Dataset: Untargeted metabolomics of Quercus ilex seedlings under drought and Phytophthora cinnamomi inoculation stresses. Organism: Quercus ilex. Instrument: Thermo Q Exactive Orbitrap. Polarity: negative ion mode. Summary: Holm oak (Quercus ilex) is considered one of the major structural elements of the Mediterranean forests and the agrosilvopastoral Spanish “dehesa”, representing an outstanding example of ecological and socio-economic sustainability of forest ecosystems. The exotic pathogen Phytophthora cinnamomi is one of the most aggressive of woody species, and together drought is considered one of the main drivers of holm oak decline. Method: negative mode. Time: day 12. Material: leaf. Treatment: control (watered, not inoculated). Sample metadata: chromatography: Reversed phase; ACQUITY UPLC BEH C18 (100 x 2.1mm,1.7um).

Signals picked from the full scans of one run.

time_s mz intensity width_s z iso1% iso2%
727 110.9757 3.5e6 5 - - -
728 514.8928 4.6e6 143 - - -
728 854.8308 6.4e5 77 - - -
729 519.4051 4.5e6 3 1 29 -
729 473.3997 2.9e6 2 1 32 -
730 587.3927 1.1e6 4 1 39 -
731 582.8804 3.4e6 140 - - -
734 112.9815 2.4e6 12 - - -
734 447.9090 5.0e5 134 - - -
737 425.2577 5.6e5 8 1 26 -
742 112.9822 2.1e6 12 - - -
743 110.9757 3.9e6 10 - - -
744 112.9815 2.6e6 15 - - -
745 594.8641 1.2e6 105 - - -
746 610.8271 8.1e5 86 - - -
749 588.8473 1.1e6 88 - - -
750 678.8150 1.1e6 86 - - -
751 882.7774 5.8e5 95 - - -
753 112.9813 2.4e6 7 - - -
753 228.9634 6.2e5 108 - - -
754 746.8029 9.5e5 98 - - -
759 227.9663 5.2e5 73 - - -
759 144.9991 8.4e5 77 - - -
759 181.9763 8.1e5 151 - - -
760 684.8324 7.5e5 98 - - -
760 542.8392 6.9e5 68 - - -
762 300.9317 2.5e6 108 - - -
762 526.8759 2.2e6 113 - - -
762 99.0063 1.3e6 209 - - -
762 662.8526 5.0e5 80 - - -
763 110.9757 4.7e6 11 - - -
763 458.8887 3.6e6 106 - - -
763 616.8450 1.1e6 93 - - -
763 668.8167 5.8e5 65 - - -
763 390.9011 5.2e6 108 - - -
763 814.7902 7.0e5 86 - - -
763 300.9192 5.0e5 76 - - -
764 112.9817 2.7e6 16 - - -
765 115.9205 3.3e6 37 - - -
765 374.8849 1.2e6 69 - - -
765 752.8197 6.5e5 104 - - -
765 86.9863 6.1e5 60 - - -
765 515.8961 5.3e5 133 - - -
766 294.9531 1.9e6 159 - - -
766 321.2102 1.2e6 10 1 14 -
768 464.8540 8.2e5 77 - - -
768 352.9030 1.3e6 61 - - -
769 226.9659 3.7e6 120 - - -
769 112.9821 2.7e6 5 - - -
769 306.8977 7.5e5 66 - - -
770 510.8597 5.0e5 59 - - -
773 186.9387 7.9e5 108 - - -
776 532.8417 8.8e5 74 - - -
776 656.8358 6.8e5 101 - - -
777 527.4465 3.1e6 4 1 39 -
777 600.8295 8.2e5 59 - - -
777 548.8573 7.3e5 82 - - -
778 284.9158 2.0e6 76 - - -
778 442.8726 1.0e6 56 - - -
779 379.9215 6.5e5 147 - - -
781 452.8717 2.7e6 92 - - -
781 520.8589 1.9e6 88 - - -
781 129.9757 1.1e6 90 - - -
781 526.8247 7.6e5 52 - - -
781 740.7861 5.7e5 28 - - -
781 311.9343 5.7e5 148 - - -
781 594.8128 5.9e5 68 - - -
781 232.9322 5.0e5 96 - - -
782 384.8841 3.7e6 88 - - -
782 390.8500 9.0e5 46 - - -
782 672.7985 6.4e5 11 - - -
783 712.8381 7.3e5 106 - - -
783 146.9974 7.0e5 131 - - -
783 146.9233 6.9e5 91 - - -
783 604.8104 5.3e5 9 - - -
784 508.8757 2.4e6 12 1 12 -
784 576.8633 1.8e6 13 1 12 -
784 644.8507 1.2e6 15 - - -
784 260.9160 1.1e6 102 - - -
784 582.8301 7.8e5 15 - - -
784 638.8335 6.2e5 10 - - -
785 316.8966 4.6e6 54 1 4 -
785 178.9489 1.0e6 18 - - -
785 362.9021 8.1e5 29 - - -
785 706.8208 5.0e5 8 - - -
786 78.9590 4.1e6 87 - - -
786 372.9011 3.3e6 13 1 8 -
786 440.8886 3.3e6 12 1 9 -
786 514.8418 1.2e6 14 - - -
786 394.8911 8.3e5 15 - - -
786 570.8462 7.3e5 11 - - -
786 288.9363 6.4e5 17 - - -
786 160.9765 3.1e6 128 - - -
786 294.9146 2.5e6 21 - - -
786 446.8546 1.5e6 15 - - -
786 192.9287 9.7e5 138 - - -
786 132.8678 8.6e5 14 - - -
786 502.8593 6.4e5 11 - - -
786 326.9038 6.0e5 15 - - -
787 368.8678 9.0e5 20 - - -
